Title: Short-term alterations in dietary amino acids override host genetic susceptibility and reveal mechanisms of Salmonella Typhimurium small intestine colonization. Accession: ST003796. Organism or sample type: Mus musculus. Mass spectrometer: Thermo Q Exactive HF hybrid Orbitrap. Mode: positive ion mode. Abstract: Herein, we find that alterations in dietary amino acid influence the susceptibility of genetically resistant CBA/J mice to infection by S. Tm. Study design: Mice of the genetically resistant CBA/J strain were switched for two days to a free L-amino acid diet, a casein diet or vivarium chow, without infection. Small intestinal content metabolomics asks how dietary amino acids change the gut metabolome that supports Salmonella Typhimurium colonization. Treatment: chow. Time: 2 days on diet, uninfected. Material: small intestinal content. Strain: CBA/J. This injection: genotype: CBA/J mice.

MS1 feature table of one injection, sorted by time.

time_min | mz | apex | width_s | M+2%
7.01 | 285.1597 | 5.5e5 | 6 | -
7.02 | 292.2018 | 9.0e5 | 6 | -
7.02 | 206.1653 | 3.6e6 | 3 | -
7.03 | 154.0588 | 4.6e5 | 5 | -
7.03 | 114.0662 | 6.2e5 | 8 | -
7.04 | 126.1026 | 2.0e6 | 4 | -
7.04 | 699.9191 | 1.2e6 | 4 | -
7.04 | 613.2822 | 7.4e5 | 5 | 10
7.04 | 367.2049 | 3.3e6 | 5 | 5
7.04 | 90.0553 | 1.5e6 | 3 | -
7.05 | 133.0738 | 1.1e6 | 6 | -
7.06 | 228.0979 | 9.8e5 | 7 | -
7.07 | 260.1605 | 1.6e6 | 6 | -
7.07 | 286.1509 | 6.1e5 | 6 | -
7.07 | 205.1184 | 2.3e6 | 5 | -
7.07 | 202.1074 | 5.7e5 | 6 | -
7.08 | 509.2760 | 3.2e6 | 5 | 5
7.08 | 771.3880 | 2.1e6 | 5 | -
7.09 | 246.1085 | 1.2e6 | 6 | -
7.09 | 145.0972 | 2.3e6 | 5 | -
7.09 | 506.3338 | 8.6e5 | 5 | -
7.10 | 488.2351 | 5.3e5 | 5 | -
7.10 | 303.0951 | 5.1e5 | 5 | -
7.11 | 581.2929 | 1.0e6 | 5 | 6
7.11 | 317.1819 | 1.0e6 | 6 | -
7.11 | 264.1013 | 7.4e5 | 4 | -
7.11 | 225.0983 | 1.2e6 | 4 | -
7.11 | 356.1199 | 1.1e6 | 6 | -
7.11 | 231.1340 | 5.1e5 | 7 | -
7.11 | 515.2825 | 5.0e5 | 6 | -
7.12 | 232.1293 | 2.8e6 | 5 | -
7.12 | 146.0812 | 2.4e6 | 2 | -
7.12 | 276.1554 | 1.2e6 | 5 | -
7.12 | 492.2387 | 8.2e5 | 4 | -
7.12 | 443.2695 | 5.9e5 | 6 | -
7.13 | 400.2190 | 6.4e5 | 7 | -
7.13 | 206.1024 | 5.9e5 | 10 | -
7.13 | 398.2033 | 4.5e5 | 5 | -
7.14 | 312.1111 | 1.6e6 | 17 | 5
7.14 | 187.1078 | 1.3e6 | 15 | -
7.14 | 202.0823 | 8.0e5 | 29 | -
7.14 | 267.1087 | 4.2e5 | 4 | -
7.14 | 132.0656 | 2.8e6 | 3 | -
7.14 | 464.2481 | 2.1e6 | 6 | -
7.14 | 467.2501 | 3.6e6 | 6 | -
7.14 | 442.2660 | 2.8e6 | 6 | -
7.14 | 472.3242 | 2.0e6 | 5 | -
7.14 | 704.3823 | 1.3e6 | 4 | 7
7.14 | 375.1874 | 9.6e5 | 9 | -
7.14 | 726.3642 | 5.4e5 | 4 | -
7.15 | 146.0813 | 3.4e6 | 2 | -
7.15 | 387.2237 | 3.2e6 | 7 | 2
7.15 | 198.0874 | 2.4e6 | 1 | -
7.15 | 244.1405 | 2.1e6 | 5 | -
7.15 | 409.2057 | 1.4e6 | 6 | -
7.15 | 315.1701 | 1.1e6 | 5 | -
7.15 | 254.1137 | 6.1e5 | 18 | -
7.15 | 128.0706 | 9.2e5 | 23 | -
7.15 | 230.1500 | 8.6e5 | 4 | -
7.16 | 244.0929 | 7.7e5 | 5 | -
7.17 | 146.0812 | 3.3e6 | 3 | -
7.18 | 189.1235 | 2.2e6 | 4 | -
7.18 | 311.1237 | 1.2e6 | 4 | -
7.18 | 314.1709 | 7.6e5 | 12 | -
7.18 | 212.1030 | 1.0e6 | 5 | -
7.18 | 342.1560 | 8.2e5 | 6 | -
7.18 | 851.7106 | 7.4e5 | 5 | -
7.19 | 851.4599 | 8.3e5 | 5 | -
7.19 | 373.2809 | 1.8e6 | 5 | -
7.20 | 374.2034 | 3.1e6 | 5 | 2
7.20 | 396.1853 | 8.7e5 | 5 | -
7.21 | 110.0712 | 6.6e5 | 5 | -
7.22 | 990.9850 | 1.3e6 | 6 | -
7.22 | 658.4245 | 1.3e6 | 5 | 7
7.22 | 621.3970 | 8.3e5 | 5 | -
7.22 | 861.9673 | 6.1e5 | 4 | -
7.22 | 861.7168 | 5.2e5 | 5 | -
7.22 | 338.1345 | 5.1e5 | 5 | -
7.22 | 196.1082 | 4.9e5 | 6 | -
7.22 | 393.1438 | 4.8e5 | 6 | -
7.22 | 485.2718 | 5.3e5 | 5 | -
7.23 | 458.2608 | 8.0e5 | 7 | -
7.23 | 997.5242 | 6.7e5 | 5 | -
7.23 | 397.1718 | 8.7e5 | 5 | -
7.23 | 377.1455 | 5.5e5 | 5 | -
7.25 | 146.0813 | 3.2e6 | 6 | -
7.25 | 269.1134 | 5.9e5 | 5 | -
7.25 | 401.2030 | 4.3e5 | 13 | -
7.26 | 997.0227 | 5.3e5 | 5 | -
7.26 | 173.0923 | 3.7e6 | 2 | -
7.27 | 288.1554 | 7.0e5 | 12 | -
7.27 | 203.1140 | 1.2e6 | 6 | -
7.27 | 404.1776 | 5.3e5 | 5 | -
7.27 | 447.1586 | 4.2e5 | 6 | -
7.28 | 129.0659 | 5.6e5 | 6 | -
7.28 | 348.1765 | 1.1e6 | 7 | -
7.28 | 425.1765 | 6.3e5 | 5 | -
7.28 | 270.1448 | 5.8e5 | 12 | -
7.29 | 320.1816 | 6.1e5 | 6 | -
7.29 | 426.1595 | 5.3e5 | 5 | -
7.30 | 188.0919 | 1.0e6 | 5 | -
7.30 | 364.1614 | 9.4e5 | 6 | -
7.31 | 522.8061 | 8.6e5 | 4 | -
7.31 | 259.1289 | 6.5e5 | 6 | -
7.32 | 523.3077 | 4.6e5 | 5 | -
7.33 | 587.8286 | 1.2e6 | 5 | -
7.33 | 175.1079 | 6.2e5 | 9 | -
7.33 | 244.1293 | 1.4e6 | 6 | -
7.34 | 245.1133 | 1.7e6 | 2 | -
7.35 | 278.1234 | 5.8e5 | 31 | -
7.35 | 159.0765 | 1.3e6 | 5 | -
7.35 | 431.2136 | 7.4e5 | 8 | -
7.36 | 369.1744 | 9.1e5 | 5 | -
7.37 | 266.1863 | 7.9e5 | 6 | -
7.37 | 374.1194 | 7.0e5 | 6 | -
7.37 | 257.1132 | 5.0e5 | 13 | -
7.37 | 120.0655 | 3.4e6 | 1 | -
7.37 | 492.3181 | 4.9e5 | 5 | -
7.39 | 245.1133 | 3.4e6 | 3 | -
7.39 | 844.3832 | 6.6e5 | 6 | -
7.39 | 233.1133 | 2.0e6 | 5 | -
7.39 | 130.0976 | 9.0e5 | 5 | -
7.39 | 302.1346 | 5.7e5 | 7 | -
7.39 | 993.4520 | 4.4e5 | 5 | -
7.39 | 757.3877 | 4.3e5 | 6 | -
7.40 | 275.1349 | 1.3e6 | 5 | -
7.40 | 376.1714 | 1.1e6 | 7 | -
7.40 | 693.3564 | 9.3e5 | 8 | -
7.40 | 331.1247 | 8.0e5 | 10 | -
7.40 | 737.3761 | 6.0e5 | 5 | -
7.40 | 444.2088 | 5.6e5 | 6 | -
7.40 | 252.1442 | 4.5e5 | 5 | -
7.41 | 262.1398 | 4.3e5 | 7 | -
7.41 | 283.1400 | 9.9e5 | 5 | -
7.41 | 232.1293 | 8.6e5 | 5 | -
7.42 | 366.2136 | 1.1e6 | 12 | -
7.42 | 356.6923 | 7.2e5 | 5 | -
7.42 | 712.3775 | 1.2e6 | 5 | 10
7.43 | 102.0551 | 2.0e6 | 6 | -
7.43 | 74.0600 | 1.9e6 | 6 | -
7.43 | 260.1242 | 1.3e6 | 14 | -
7.43 | 204.0868 | 5.4e5 | 4 | -
7.43 | 636.3481 | 6.9e5 | 6 | -
7.43 | 303.1662 | 5.8e5 | 6 | -
7.44 | 184.0718 | 2.4e6 | 5 | -
7.44 | 362.1920 | 1.1e6 | 4 | -
7.44 | 914.4939 | 5.2e5 | 5 | -
7.44 | 205.1184 | 1.9e6 | 5 | -
7.44 | 280.1391 | 1.6e6 | 26 | -
7.45 | 388.2188 | 9.5e5 | 5 | -
7.45 | 389.2392 | 5.2e5 | 6 | -
7.46 | 189.0983 | 4.4e5 | 5 | -
7.46 | 373.2808 | 4.2e5 | 5 | -
7.46 | 288.1553 | 6.2e5 | 6 | -
7.46 | 302.0982 | 1.2e6 | 5 | -
7.47 | 148.0427 | 5.2e5 | 5 | -
7.48 | 490.2639 | 5.3e5 | 4 | -
7.48 | 448.2401 | 4.5e5 | 5 | -
7.48 | 243.1565 | 6.2e5 | 5 | -
7.49 | 793.9321 | 1.0e6 | 5 | -
7.49 | 562.2256 | 5.2e5 | 4 | -
7.49 | 329.1819 | 2.4e6 | 6 | -
7.49 | 196.1082 | 6.7e5 | 6 | -
7.49 | 1044.5357 | 4.9e5 | 5 | 23
7.49 | 444.2452 | 4.4e5 | 9 | -
7.50 | 236.1758 | 1.7e6 | 5 | -
7.50 | 200.1758 | 1.5e6 | 5 | -
7.50 | 343.1975 | 9.4e5 | 23 | -
7.50 | 76.0395 | 2.1e6 | 2 | -
7.50 | 276.1190 | 9.4e5 | 11 | -
7.50 | 276.1554 | 5.9e5 | 9 | -
7.50 | 254.0772 | 6.4e5 | 5 | -
7.51 | 304.1503 | 2.9e6 | 18 | -
7.51 | 214.0823 | 1.8e6 | 4 | -
7.51 | 216.1344 | 1.6e6 | 5 | -
7.51 | 368.1452 | 8.8e5 | 6 | -
7.52 | 228.1708 | 6.2e5 | 5 | -
7.52 | 274.1033 | 6.0e5 | 5 | -
7.52 | 76.0395 | 2.5e6 | 3 | -
7.53 | 230.1137 | 1.8e6 | 7 | -
7.53 | 307.0999 | 1.3e6 | 5 | -
7.53 | 333.1767 | 1.1e6 | 11 | -
7.53 | 807.8988 | 1.0e6 | 4 | -
7.53 | 246.1085 | 9.4e5 | 13 | -
7.53 | 264.1013 | 6.7e5 | 4 | -
7.53 | 359.1924 | 6.0e5 | 10 | -
7.53 | 317.1819 | 4.2e5 | 9 | -
7.53 | 702.3569 | 1.5e6 | 5 | 10
7.53 | 306.1659 | 5.5e5 | 6 | -
7.53 | 289.1506 | 4.4e5 | 5 | -
7.53 | 320.1816 | 1.2e6 | 5 | -
7.53 | 375.1873 | 8.6e5 | 8 | -
7.53 | 618.3457 | 4.4e5 | 4 | -
7.54 | 433.1929 | 1.3e6 | 13 | -
7.54 | 560.3193 | 9.7e5 | 7 | -
7.54 | 310.1397 | 8.3e5 | 4 | -
7.54 | 593.8088 | 5.1e5 | 4 | -
7.54 | 347.1561 | 4.6e5 | 7 | -
7.56 | 174.0763 | 1.3e6 | 5 | -
7.56 | 246.1449 | 2.3e6 | 5 | -
